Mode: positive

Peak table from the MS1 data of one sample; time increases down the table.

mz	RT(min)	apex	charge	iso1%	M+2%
578.562	2.60	6.2e3	-	-	-
679.636	2.60	5.1e3	-	-	-
850.419	2.60	4.2e3	-	-	-
707.077	2.60	4.1e3	-	-	-
719.075	2.60	3.7e3	-	-	-
998.099	2.60	2.8e4	-	-	-
618.947	2.60	2.8e4	2	79	-
695.361	2.60	2.7e4	-	-	-
713.217	2.60	2.7e4	-	-	-
552.514	2.60	2.5e4	-	-	-
998.300	2.60	2.4e4	-	-	-
810.583	2.60	2.4e4	2	54	-
622.071	2.60	2.2e4	-	-	-
679.211	2.60	2.2e4	-	-	-
720.778	2.60	2.0e4	-	-	-
720.922	2.60	2.0e4	-	-	-
694.648	2.60	2.0e4	1	33	-
660.771	2.60	1.9e4	-	-	-
660.918	2.60	1.9e4	-	-	-
625.942	2.60	1.9e4	2	88	-
678.924	2.60	1.9e4	-	-	-
997.695	2.60	1.9e4	1	54	-
707.371	2.60	1.8e4	-	-	-
810.417	2.60	1.7e4	3	111	-
837.075	2.60	1.7e4	-	-	-
770.738	2.60	1.7e4	-	-	-
707.504	2.60	1.6e4	-	-	-
721.064	2.60	1.6e4	-	-	-
844.410	2.60	1.6e4	2	59	-
998.501	2.60	1.6e4	-	-	-
713.643	2.60	1.6e4	-	-	-
810.923	2.60	1.5e4	-	-	-
660.632	2.60	1.5e4	-	-	-
712.010	2.60	1.5e4	-	-	-
792.076	2.60	1.5e4	3	74	-
695.502	2.60	1.5e4	-	-	-
720.636	2.60	1.5e4	-	-	-
661.064	2.60	1.4e4	-	-	-
717.638	2.60	1.4e4	1	71	-
831.415	2.60	1.4e4	-	-	-
841.404	2.60	1.4e4	-	-	-
840.403	2.60	1.3e4	-	-	-
749.386	2.60	1.3e4	3	74	-
770.569	2.60	1.2e4	3	113	-
661.346	2.60	1.2e4	-	-	-
791.910	2.60	1.2e4	3	137	-
676.494	2.60	1.2e4	-	-	-
707.649	2.60	1.2e4	-	-	-
679.498	2.60	1.1e4	-	-	-
847.058	2.60	1.1e4	3	102	-
771.072	2.60	1.1e4	-	-	-
618.818	2.60	1.1e4	1	32	-
619.577	2.60	1.1e4	-	-	-
718.495	2.60	1.0e4	-	-	-
608.314	2.60	1.0e4	-	-	-
578.181	2.60	9.7e3	-	-	-
721.208	2.60	9.5e3	-	-	-
626.568	2.60	9.5e3	-	-	-
712.226	2.60	9.2e3	-	-	-
843.232	2.60	9.1e3	-	-	-
670.929	2.60	9.0e3	-	-	-
452.734	2.60	9.0e3	2	52	-
594.438	2.60	8.8e3	-	-	-
676.643	2.60	8.4e3	-	-	-
608.061	2.60	8.1e3	2	56	-
857.063	2.60	7.8e3	3	94	-
788.911	2.60	7.8e3	3	139	-
818.422	2.60	7.7e3	-	-	-
594.564	2.60	7.5e3	-	-	-
713.787	2.60	7.2e3	-	-	-
707.787	2.60	7.0e3	-	-	-
678.785	2.60	7.0e3	-	-	-
608.444	2.60	6.9e3	-	-	-
789.407	2.60	6.6e3	-	-	-
655.751	2.60	6.5e3	-	-	-
660.489	2.60	6.5e3	-	-	-
562.542	2.60	6.1e3	-	-	-
655.950	2.60	6.0e3	-	-	-
676.781	2.60	5.8e3	-	-	-
720.492	2.60	5.3e3	-	-	-
773.893	2.60	5.3e3	2	75	-
924.677	2.60	5.2e3	-	-	-
728.797	2.60	5.1e3	-	-	-
856.894	2.60	5.0e3	2	147	-
791.744	2.60	4.9e3	-	-	-
707.937	2.60	4.7e3	-	-	-
950.090	2.60	4.7e3	-	-	-
676.208	2.60	4.6e3	-	-	-
691.076	2.60	4.5e3	-	-	-
550.288	2.60	4.4e3	-	-	-
671.351	2.60	4.4e3	-	-	-
853.548	2.60	4.3e3	1	79	-
854.403	2.60	4.2e3	-	-	-
841.902	2.60	3.8e3	-	-	-
724.209	2.60	3.8e3	-	-	-
594.687	2.60	3.8e3	-	-	-
924.476	2.60	3.8e3	-	-	-
857.564	2.60	3.8e3	-	-	-
551.291	2.60	3.7e3	-	-	-
630.936	2.60	3.7e3	-	-	-
